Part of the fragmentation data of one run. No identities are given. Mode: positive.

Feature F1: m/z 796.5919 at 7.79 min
ions = [
    (146.9816, 5),
    (184.0726, 100),
    (528.3445, 5),
    (591.5615, 4),
    (613.5110, 7),
    (613.5749, 18),
    (736.5469, 9),
    (737.5473, 75),
    (794.0574, 7)
]

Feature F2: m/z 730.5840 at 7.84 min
ions = [
    (184.0733, 6),
    (265.2502, 1),
    (294.3137, 1),
    (307.3035, 1),
    (339.2894, 29),
    (392.2906, 14),
    (589.5602, 5),
    (670.4663, 1),
    (730.5756, 100)
]

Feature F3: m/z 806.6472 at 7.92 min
ions = [
    (184.0738, 9),
    (311.2953, 1),
    (586.5956, 1),
    (604.6036, 2),
    (623.4965, 2),
    (747.5020, 2),
    (747.6212, 1),
    (777.1188, 1),
    (777.6121, 1),
    (787.6681, 1),
    (806.6480, 100)
]

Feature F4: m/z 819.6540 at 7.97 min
ions = [
    (184.0730, 100),
    (586.5939, 7),
    (612.6056, 8),
    (630.6208, 9),
    (636.6291, 36),
    (760.5338, 9),
    (760.6219, 81),
    (790.1145, 9),
    (790.6151, 11)
]

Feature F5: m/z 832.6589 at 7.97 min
ions = [
    (146.9812, 1),
    (184.0718, 3),
    (517.8533, 1),
    (612.6096, 2),
    (627.5322, 1),
    (630.6186, 2),
    (631.6211, 1),
    (649.5168, 16),
    (773.5091, 16),
    (774.6374, 3),
    (792.5452, 1),
    (803.1259, 3),
    (803.6201, 2),
    (832.6616, 100)
]

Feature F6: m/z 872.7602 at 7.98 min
ions = [
    (86.0978, 5),
    (198.0874, 2),
    (492.3895, 2),
    (652.6014, 35),
    (689.5781, 2),
    (776.5945, 30),
    (801.6903, 4),
    (812.6176, 5),
    (812.6609, 2),
    (813.5410, 2),
    (813.5771, 9),
    (814.6893, 5),
    (835.6650, 14),
    (872.7576, 100)
]

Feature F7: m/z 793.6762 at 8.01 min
ions = [
    (184.0730, 4),
    (185.0755, 2),
    (186.0766, 1),
    (262.2536, 1),
    (580.5988, 1),
    (604.5961, 1),
    (610.5487, 1),
    (610.6123, 6),
    (613.6157, 1),
    (734.5194, 3),
    (734.6033, 17),
    (793.6747, 100)
]

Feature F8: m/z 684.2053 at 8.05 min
ions = [
    (147.0650, 2),
    (207.0312, 2),
    (221.0843, 6),
    (266.9991, 2),
    (281.0518, 3),
    (295.1034, 1),
    (341.0189, 19),
    (355.0712, 13),
    (359.0285, 3),
    (400.9855, 2),
    (429.0898, 32),
    (666.6417, 2),
    (682.0023, 1),
    (684.2062, 100)
]

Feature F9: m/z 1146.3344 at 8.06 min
ions = [
    (184.0740, 5),
    (221.0788, 3),
    (281.0529, 4),
    (341.0179, 3),
    (355.0695, 16),
    (371.1028, 16),
    (429.0898, 14),
    (445.1197, 12),
    (503.1078, 2),
    (519.1312, 4),
    (1095.2389, 8),
    (1111.2782, 7),
    (1111.3204, 5),
    (1146.3282, 100)
]

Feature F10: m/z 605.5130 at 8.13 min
ions = [
    (97.1001, 1),
    (199.1454, 1),
    (215.1416, 1),
    (223.0507, 1),
    (235.1396, 1),
    (265.2554, 2),
    (271.2047, 2),
    (279.1115, 7),
    (335.1740, 5),
    (343.0894, 1),
    (493.1829, 1),
    (549.2513, 2),
    (587.5851, 1),
    (605.5099, 100)
]

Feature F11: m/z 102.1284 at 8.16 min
ions = [
    (57.0725, 1),
    (58.0674, 14),
    (59.8977, 1),
    (60.0472, 29),
    (60.0838, 41),
    (72.0827, 2),
    (74.0985, 7),
    (102.1295, 100)
]

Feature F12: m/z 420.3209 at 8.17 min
ions = [
    (118.9206, 7),
    (149.0216, 3),
    (162.9462, 21),
    (180.9557, 5),
    (222.0191, 4),
    (240.0306, 7),
    (264.2673, 12),
    (313.0076, 6),
    (325.0387, 4),
    (338.9668, 8),
    (403.2353, 2),
    (411.3124, 34),
    (411.8143, 11),
    (420.3195, 100)
]

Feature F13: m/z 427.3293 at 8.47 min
ions = [
    (118.9188, 2),
    (139.1110, 2),
    (162.9454, 15),
    (180.9581, 3),
    (184.0717, 3),
    (185.1162, 8),
    (222.0164, 4),
    (240.0293, 2),
    (264.2673, 14),
    (344.9842, 3),
    (406.3301, 3),
    (418.3201, 19),
    (418.8254, 9),
    (427.3266, 100)
]

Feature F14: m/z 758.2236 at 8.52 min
ions = [
    (147.0652, 2),
    (184.0728, 4),
    (221.0837, 4),
    (281.0510, 18),
    (295.1034, 1),
    (299.0614, 3),
    (326.9655, 2),
    (341.0180, 9),
    (355.0703, 6),
    (359.0275, 1),
    (415.0356, 8),
    (429.0889, 10),
    (503.1077, 15),
    (758.2227, 100)
]

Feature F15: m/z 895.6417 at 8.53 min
ions = [
    (654.6169, 21),
    (778.6088, 31),
    (810.5934, 3),
    (837.6829, 67),
    (895.6398, 100)
]

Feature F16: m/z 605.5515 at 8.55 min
ions = [
    (97.1038, 1),
    (247.2399, 1),
    (250.2493, 1),
    (251.2555, 1),
    (264.2681, 1),
    (265.2547, 1),
    (265.2741, 1),
    (271.2045, 1),
    (279.1150, 2),
    (335.1750, 1),
    (441.2943, 1),
    (587.5826, 1),
    (603.6177, 1),
    (605.5499, 100)
]

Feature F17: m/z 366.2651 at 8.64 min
ions = [
    (88.0756, 47),
    (88.1126, 100),
    (366.2636, 4)
]

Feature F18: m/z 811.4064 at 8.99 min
ions = [
    (146.9801, 1),
    (184.0725, 26),
    (185.0755, 3),
    (606.5515, 2),
    (627.5375, 2),
    (628.5349, 6),
    (709.3805, 39),
    (710.5573, 2),
    (752.5281, 10),
    (753.3591, 2),
    (808.9886, 1),
    (811.4056, 100)
]

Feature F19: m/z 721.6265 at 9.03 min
ions = [
    (59.0616, 15),
    (347.2905, 6),
    (397.2740, 100),
    (451.2205, 4),
    (580.5372, 17)
]

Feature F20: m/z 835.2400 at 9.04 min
ions = [
    (184.0723, 3),
    (221.0828, 2),
    (281.0513, 3),
    (282.0515, 2),
    (283.0492, 2),
    (355.0686, 7),
    (356.0693, 8),
    (357.0671, 8),
    (358.0679, 4),
    (430.0902, 1),
    (504.1078, 1),
    (652.6033, 2),
    (776.5935, 3),
    (835.2390, 100)
]

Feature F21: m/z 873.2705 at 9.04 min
ions = [
    (59.0616, 6),
    (184.0738, 3),
    (579.5396, 1),
    (600.5059, 1),
    (685.5552, 1),
    (771.6685, 1),
    (786.5956, 3),
    (786.6138, 2),
    (813.4188, 1),
    (815.7530, 1),
    (838.6956, 6),
    (855.7966, 1),
    (856.7116, 2),
    (873.2644, 100)
]

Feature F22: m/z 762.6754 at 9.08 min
ions = [
    (100.1126, 18),
    (184.0728, 59),
    (185.0768, 2),
    (333.1750, 3),
    (369.3497, 3),
    (744.6638, 2),
    (762.6762, 100)
]

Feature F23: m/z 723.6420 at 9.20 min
ions = [
    (59.0620, 15),
    (59.0719, 3),
    (551.3270, 5),
    (607.3943, 4),
    (625.5205, 2),
    (636.6652, 4),
    (663.4526, 20),
    (663.6340, 3),
    (665.6493, 6),
    (680.6245, 88),
    (681.6260, 6),
    (706.4777, 3),
    (706.5141, 3),
    (723.6369, 100)
]

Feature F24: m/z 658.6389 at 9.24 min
ions = [
    (360.3517, 22),
    (640.6283, 100),
    (658.6458, 18)
]

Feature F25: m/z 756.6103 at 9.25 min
ions = [
    (184.0721, 1),
    (337.2411, 19),
    (355.2516, 6),
    (397.2922, 2),
    (416.3095, 1),
    (696.5855, 36),
    (756.6072, 100)
]

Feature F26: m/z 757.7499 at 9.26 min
ions = [
    (100.1129, 32),
    (184.0739, 16),
    (337.2418, 38),
    (338.2449, 25),
    (355.2517, 9),
    (356.2564, 9),
    (397.2889, 4),
    (398.2998, 5),
    (637.5331, 3),
    (695.3767, 4),
    (696.5907, 7),
    (697.5911, 88),
    (755.1754, 3),
    (757.7444, 100)
]

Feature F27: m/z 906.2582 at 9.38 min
ions = [
    (221.0841, 4),
    (281.0507, 4),
    (295.1033, 2),
    (299.0620, 1),
    (341.0182, 5),
    (355.0696, 14),
    (359.0282, 1),
    (415.0375, 1),
    (429.0894, 20),
    (503.1082, 2),
    (624.5096, 1),
    (650.5206, 1),
    (889.2333, 1),
    (906.2601, 100)
]

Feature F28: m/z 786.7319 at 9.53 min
ions = [
    (184.0727, 47),
    (530.4886, 1),
    (784.0607, 1),
    (786.7311, 100)
]

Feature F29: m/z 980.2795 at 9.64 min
ions = [
    (207.0319, 1),
    (221.0840, 4),
    (281.0511, 8),
    (295.1028, 2),
    (299.0621, 2),
    (341.0178, 4),
    (355.0700, 9),
    (359.0286, 1),
    (369.1217, 1),
    (415.0376, 2),
    (429.0889, 15),
    (503.1078, 11),
    (963.2495, 2),
    (980.2799, 100)
]

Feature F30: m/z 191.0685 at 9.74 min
ions = [
    (55.0570, 10),
    (81.0726, 6),
    (108.9044, 28),
    (132.0844, 16),
    (134.0953, 30),
    (135.0887, 12),
    (148.1117, 46),
    (149.0233, 100),
    (149.0457, 9),
    (158.0951, 31),
    (161.1042, 30),
    (173.0995, 31),
    (174.1343, 9),
    (175.1188, 28)
]

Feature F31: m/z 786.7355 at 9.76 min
ions = [
    (184.0729, 100),
    (699.6008, 3),
    (786.7332, 98)
]

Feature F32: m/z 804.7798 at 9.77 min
ions = [
    (284.2939, 3),
    (414.2682, 3),
    (504.5130, 3),
    (507.4380, 4),
    (522.5233, 40),
    (533.4548, 3),
    (540.5352, 13),
    (545.4572, 3),
    (548.5388, 3),
    (561.4854, 7),
    (573.4877, 3),
    (575.5029, 12),
    (786.7685, 17),
    (804.7798, 100)
]

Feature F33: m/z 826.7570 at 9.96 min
ions = [
    (184.0731, 1),
    (542.4904, 10),
    (570.5242, 2),
    (808.5852, 1),
    (808.7786, 1),
    (824.0978, 1),
    (826.7649, 100)
]

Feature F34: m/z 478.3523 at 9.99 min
ions = [
    (88.0766, 27),
    (88.1130, 100),
    (149.0225, 2),
    (478.3522, 29)
]

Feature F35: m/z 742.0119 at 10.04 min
ions = [
    (184.0743, 3),
    (469.3597, 1),
    (576.8429, 2),
    (577.8521, 31),
    (601.5324, 1),
    (659.9314, 14),
    (699.4996, 1),
    (707.5140, 1),
    (723.7349, 1),
    (742.0065, 100)
]

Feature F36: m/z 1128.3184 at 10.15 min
ions = [
    (221.0828, 3),
    (281.0501, 3),
    (295.1022, 1),
    (299.0631, 1),
    (341.0178, 2),
    (355.0685, 11),
    (369.1210, 2),
    (415.0367, 1),
    (429.0876, 12),
    (503.1050, 3),
    (577.1245, 1),
    (651.1442, 1),
    (1111.2889, 3),
    (1128.3148, 100)
]

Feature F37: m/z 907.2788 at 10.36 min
ions = [
    (287.2370, 9),
    (313.2525, 10),
    (339.2908, 5),
    (577.5206, 18),
    (603.5343, 15),
    (613.8911, 7),
    (618.8970, 7),
    (623.5091, 4),
    (625.5186, 22),
    (651.5366, 16),
    (889.7618, 11),
    (891.7392, 19),
    (904.8409, 6),
    (907.2870, 100)
]

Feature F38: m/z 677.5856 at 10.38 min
ions = [
    (135.1156, 1),
    (147.1135, 1),
    (149.1326, 1),
    (175.1476, 1),
    (259.2480, 1),
    (264.2681, 1),
    (308.2477, 1),
    (309.2385, 27),
    (369.3541, 5),
    (381.3581, 1),
    (382.3617, 2),
    (579.5299, 1),
    (675.4405, 1),
    (677.5827, 100)
]

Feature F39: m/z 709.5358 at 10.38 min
ions = [
    (309.2409, 1),
    (590.5864, 11),
    (692.6614, 4),
    (692.7079, 1),
    (709.5265, 100)
]

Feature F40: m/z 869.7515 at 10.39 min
ions = [
    (264.2677, 2),
    (265.2671, 1),
    (313.2732, 1),
    (327.2896, 1),
    (565.5201, 2),
    (587.5897, 2),
    (599.5002, 2),
    (613.5166, 1),
    (613.6041, 2),
    (809.8124, 1),
    (851.7446, 2),
    (866.9073, 1),
    (867.7350, 4),
    (869.7459, 100)
]

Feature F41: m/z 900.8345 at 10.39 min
ions = [
    (339.2877, 2),
    (575.5029, 4),
    (577.5175, 8),
    (578.5201, 5),
    (579.5266, 6),
    (599.4993, 4),
    (601.5178, 100),
    (603.5335, 49),
    (613.8905, 2),
    (627.5294, 4),
    (883.7684, 15)
]

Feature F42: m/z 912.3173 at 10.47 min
ions = [
    (565.5185, 3),
    (591.5336, 15),
    (603.5329, 3),
    (607.8536, 24),
    (608.8590, 27),
    (609.8650, 27),
    (610.8721, 19),
    (611.8782, 13),
    (612.8824, 6),
    (613.5172, 4),
    (613.8882, 3),
    (625.5194, 5),
    (895.7725, 6),
    (912.3151, 100)
]

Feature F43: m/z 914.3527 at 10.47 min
ions = [
    (593.5422, 2),
    (608.8591, 9),
    (609.8666, 89),
    (610.8726, 100),
    (611.8784, 77),
    (612.8854, 41),
    (613.8900, 18),
    (614.8941, 3)
]

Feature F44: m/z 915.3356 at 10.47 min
ions = [
    (609.8643, 4),
    (610.8717, 44),
    (611.8784, 45),
    (612.8841, 29),
    (613.8895, 10),
    (614.8922, 1),
    (915.3332, 100)
]

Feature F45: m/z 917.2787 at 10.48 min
ions = [
    (611.8792, 12),
    (612.8853, 100),
    (613.8923, 70),
    (614.8937, 8)
]

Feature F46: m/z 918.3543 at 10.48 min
ions = [
    (611.8804, 2),
    (612.8845, 16),
    (613.8910, 88),
    (614.8958, 15),
    (918.3484, 100)
]

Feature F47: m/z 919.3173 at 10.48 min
ions = [
    (612.8848, 5),
    (613.8917, 62),
    (614.8956, 100),
    (615.8973, 7)
]

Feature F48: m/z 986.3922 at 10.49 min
ions = [
    (88.0777, 4),
    (88.1134, 5),
    (611.8690, 1),
    (613.8947, 3),
    (614.8978, 8),
    (615.9019, 11),
    (855.7500, 1),
    (920.0043, 1),
    (920.2888, 41),
    (920.7796, 2),
    (983.2282, 1),
    (986.3879, 100)
]

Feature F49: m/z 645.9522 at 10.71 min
ions = [
    (263.2551, 1),
    (264.2671, 7),
    (278.2830, 9),
    (296.2955, 2),
    (483.3695, 1),
    (525.8864, 2),
    (627.6643, 2),
    (643.8696, 1),
    (645.9476, 100)
]

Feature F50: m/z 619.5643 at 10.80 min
ions = [
    (250.2533, 2),
    (251.2548, 1),
    (252.2676, 1),
    (253.2710, 1),
    (264.2675, 10),
    (265.2710, 8),
    (282.2783, 2),
    (283.2821, 2),
    (355.3757, 1),
    (525.8942, 1),
    (589.6119, 1),
    (601.6074, 2),
    (617.5741, 1),
    (619.5657, 100)
]

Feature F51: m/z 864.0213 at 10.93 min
ions = [
    (563.5420, 34),
    (564.5440, 78),
    (566.5598, 14),
    (577.5183, 15),
    (578.5241, 29),
    (579.5347, 38),
    (580.5258, 12),
    (585.5433, 18),
    (589.5540, 47),
    (590.5594, 100),
    (591.5466, 10),
    (604.5323, 15),
    (846.8013, 16),
    (855.7972, 38)
]

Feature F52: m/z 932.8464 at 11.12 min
ions = [
    (547.4768, 25),
    (575.5039, 66),
    (603.5380, 66),
    (605.5500, 21),
    (607.5628, 10),
    (631.5664, 46),
    (633.5833, 82),
    (635.5997, 100),
    (647.5975, 12),
    (659.5997, 40),
    (661.6138, 44),
    (663.6299, 12),
    (675.6334, 13),
    (915.8465, 12)
]

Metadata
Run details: run type: pooled QC
Study: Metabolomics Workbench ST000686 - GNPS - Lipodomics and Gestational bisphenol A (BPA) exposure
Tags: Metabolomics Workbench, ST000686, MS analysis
